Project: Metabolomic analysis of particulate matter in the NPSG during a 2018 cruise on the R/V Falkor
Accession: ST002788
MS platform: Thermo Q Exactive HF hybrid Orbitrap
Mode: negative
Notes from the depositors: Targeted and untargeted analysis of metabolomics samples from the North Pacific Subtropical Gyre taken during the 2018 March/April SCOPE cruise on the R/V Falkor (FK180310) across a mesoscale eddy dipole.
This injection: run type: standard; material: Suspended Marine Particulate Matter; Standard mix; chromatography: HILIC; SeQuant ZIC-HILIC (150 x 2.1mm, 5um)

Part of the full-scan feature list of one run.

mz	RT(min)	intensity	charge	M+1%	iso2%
61.009	2.96	1.6e5	-	-	-
60.978	2.96	1.4e5	-	-	-
212.834	2.98	7.8e5	-	-	-
303.766	2.98	4.1e5	-	-	-
133.039	2.98	2.2e5	-	-	-
606.703	2.98	1.6e5	-	-	-
508.770	2.99	2.2e5	-	-	-
292.767	2.99	1.6e5	-	-	-
194.868	3.01	8.9e5	-	-	-
196.866	3.01	7.8e5	-	-	-
517.770	3.01	4.6e5	-	-	-
285.800	3.01	4.4e5	-	-	-
519.768	3.01	3.5e5	-	-	-
383.733	3.01	3.4e5	-	-	-
305.764	3.01	2.3e5	-	-	-
381.735	3.01	2.2e5	-	-	-
127.896	3.01	1.4e5	-	-	-
439.801	3.01	1.3e5	-	-	-
376.731	3.01	1.2e5	-	-	-
214.832	3.02	8.4e5	-	-	-
430.836	3.02	3.9e5	-	-	-
272.083	3.02	3.4e5	-	-	-
437.803	3.02	2.7e5	-	-	-
301.768	3.02	2.1e5	-	-	-
300.980	3.02	2.0e5	-	-	-
115.932	3.02	1.7e5	-	-	-
374.733	3.02	1.6e5	-	-	-
372.734	3.02	1.2e5	-	-	-
105.935	3.04	7.7e5	-	-	-
296.798	3.04	5.9e5	-	-	-
216.830	3.04	3.7e5	-	-	-
283.802	3.04	3.1e5	-	-	-
435.805	3.04	2.3e5	-	-	-
198.865	3.04	2.1e5	-	-	-
287.798	3.04	1.9e5	-	-	-
294.765	3.04	1.7e5	-	-	-
149.059	3.04	1.3e5	-	-	-
608.702	3.04	1.1e5	-	-	-
296.763	3.04	1.1e5	-	-	-
79.956	3.05	4.8e5	-	-	-
515.772	3.05	3.9e5	-	-	-
107.933	3.05	3.9e5	-	-	-
61.027	3.05	2.8e5	-	-	-
227.306	3.05	2.3e5	-	-	-
120.056	3.08	8.2e5	-	-	-
130.040	3.08	7.5e5	-	-	-
105.045	3.08	6.3e5	-	-	-
171.067	3.08	6.1e5	-	-	-
157.051	3.08	5.5e5	-	-	-
118.040	3.08	5.5e5	-	-	-
121.051	3.08	5.4e5	-	-	-
148.051	3.08	5.3e5	-	-	-
134.035	3.08	5.2e5	-	-	-
133.051	3.08	5.0e5	-	-	-
173.082	3.08	2.8e5	-	-	-
198.078	3.08	2.7e5	-	-	-
146.072	3.08	2.5e5	-	-	-
144.056	3.08	2.3e5	-	-	-
210.078	3.08	1.9e5	-	-	-
146.035	3.08	1.9e5	-	-	-
116.024	3.08	1.8e5	-	-	-
225.089	3.08	1.8e5	-	-	-
149.046	3.08	1.8e5	-	-	-
135.055	3.08	1.8e5	-	-	-
172.062	3.08	1.7e5	-	-	-
161.046	3.08	1.3e5	-	-	-
229.108	3.08	1.3e5	-	-	-
124.010	3.08	1.2e5	-	-	-
298.797	3.08	1.2e5	-	-	-
60.983	3.10	9.6e5	-	-	-
100.011	3.10	1.5e5	-	-	-
117.091	3.10	1.2e5	-	-	-
92.024	3.12	5.9e5	-	-	-
250.095	3.12	4.9e5	-	-	-
202.051	3.12	2.7e5	-	-	-
346.872	3.13	1.9e5	-	-	-
99.925	3.13	1.2e5	-	-	-
305.125	3.13	1.1e5	-	-	-
123.901	3.15	8.2e5	-	-	-
61.002	3.16	5.0e5	-	-	-
338.910	3.16	2.3e5	-	-	-
328.906	3.16	1.6e5	-	-	-
160.062	3.16	1.2e5	-	-	-
82.040	3.18	5.7e5	-	-	-
82.029	3.18	5.2e5	-	-	-
97.040	3.18	2.3e5	-	-	-
290.075	3.18	1.8e5	-	-	-
61.005	3.18	1.7e5	-	-	-
329.161	3.18	1.1e5	-	-	-
64.000	3.19	1.2e5	-	-	-
60.975	3.21	1.3e5	-	-	-
239.140	3.21	1.2e5	-	-	-
60.982	3.22	8.8e5	-	-	-
131.034	3.22	7.6e5	-	-	-
60.870	3.22	4.3e5	-	-	-
241.108	3.22	1.2e5	-	-	-
80.964	3.24	6.3e5	-	-	-
61.017	3.24	4.9e5	-	-	-
66.009	3.24	3.3e5	-	-	-
96.056	3.24	2.0e5	-	-	-
